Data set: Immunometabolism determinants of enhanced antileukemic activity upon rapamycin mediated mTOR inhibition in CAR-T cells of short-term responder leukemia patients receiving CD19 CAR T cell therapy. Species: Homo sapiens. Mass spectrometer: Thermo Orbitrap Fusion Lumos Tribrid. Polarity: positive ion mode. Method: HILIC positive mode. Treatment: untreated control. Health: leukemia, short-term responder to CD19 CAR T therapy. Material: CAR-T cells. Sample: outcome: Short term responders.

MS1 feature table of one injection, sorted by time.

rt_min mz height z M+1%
1.15 283.175 2.8e5 - -
1.15 371.279 2.4e5 - -
1.15 213.113 1.9e5 - -
1.15 109.076 1.9e5 - -
1.15 196.145 1.9e5 - -
1.15 242.212 1.7e5 - -
1.16 655.313 1.2e6 - -
1.16 526.431 1.1e6 - -
1.16 550.266 9.8e5 - -
1.16 453.167 9.7e5 - -
1.16 80.049 8.7e5 - -
1.16 103.054 6.0e5 - -
1.16 370.331 5.8e5 - -
1.16 448.233 5.4e5 - -
1.16 454.374 5.0e5 - -
1.16 367.245 4.5e5 - -
1.16 103.802 3.9e5 - -
1.16 132.081 3.3e5 - -
1.16 345.264 3.2e5 - -
1.16 227.128 3.0e5 - -
1.16 277.107 2.6e5 - -
1.16 111.044 2.5e5 - -
1.17 103.075 1.2e6 - -
1.17 279.123 9.4e5 - -
1.17 375.311 7.5e5 - -
1.17 245.136 7.3e5 - -
1.17 453.188 6.3e5 - -
1.17 369.263 6.1e5 - -
1.17 97.065 5.9e5 - -
1.17 398.341 4.3e5 - -
1.17 180.102 3.8e5 - -
1.17 103.804 2.8e5 - -
1.17 129.055 2.7e5 - -
1.17 211.133 1.6e5 - -
1.18 267.123 1.4e6 - -
1.18 570.457 1.2e6 - -
1.18 584.473 1.1e6 - -
1.18 446.251 1.1e6 - -
1.18 100.076 7.6e5 - -
1.18 171.149 6.9e5 - -
1.18 166.097 5.2e5 - -
1.18 156.081 4.3e5 - -
1.18 279.093 3.4e5 - -
1.19 628.499 1.2e6 - -
1.19 614.483 1.1e6 - -
1.19 658.510 7.4e5 - -
1.19 311.185 6.3e5 - -
1.19 207.124 2.9e5 - -
1.20 644.494 1.1e6 - -
1.20 385.274 6.9e5 - -
1.20 858.598 6.9e5 - -
1.20 830.569 5.8e5 - -
1.20 363.290 4.7e5 - -
1.20 108.081 4.3e5 - -
1.21 798.598 1.3e6 - -
1.21 822.636 1.2e6 - -
1.21 774.543 1.1e6 1 54
1.21 802.628 8.3e5 - -
1.21 818.604 8.2e5 - -
1.21 200.997 6.9e5 - -
1.21 860.614 6.8e5 - -
1.21 800.652 6.2e5 - -
1.21 429.191 6.1e5 - -
1.21 87.402 5.9e5 - -
1.21 738.543 5.4e5 - -
1.21 448.165 5.4e5 - -
1.21 740.558 5.2e5 - -
1.21 87.625 4.7e5 - -
1.21 87.511 4.6e5 - -
1.21 842.661 3.9e5 - -
1.21 89.843 3.8e5 - -
1.22 742.575 1.3e6 - -
1.22 87.400 1.1e6 - -
1.22 605.550 9.7e5 1 41
1.22 84.511 9.3e5 - -
1.22 84.621 9.1e5 - -
1.22 730.574 9.0e5 1 54
1.22 603.535 8.7e5 - -
1.22 706.573 6.0e5 - -
1.22 361.274 5.1e5 - -
1.22 90.067 5.0e5 - -
1.22 87.624 4.7e5 - -
1.22 82.956 4.0e5 - -
1.23 209.138 1.1e6 - -
1.23 178.286 1.0e6 - -
1.23 728.558 9.1e5 - -
1.23 611.539 6.4e5 - -
1.23 98.984 5.7e5 - -
1.23 81.395 5.1e5 - -
1.23 583.509 4.8e5 - -
1.23 364.261 3.9e5 - -
1.23 84.285 3.7e5 - -
1.23 460.312 3.5e5 - -
1.23 81.619 3.0e5 - -
1.24 730.538 1.2e6 - -
1.24 756.553 1.2e6 1 49
1.24 178.289 8.8e5 - -
1.24 704.521 8.0e5 1 51
1.24 704.558 6.9e5 - -
1.24 844.653 6.1e5 - -
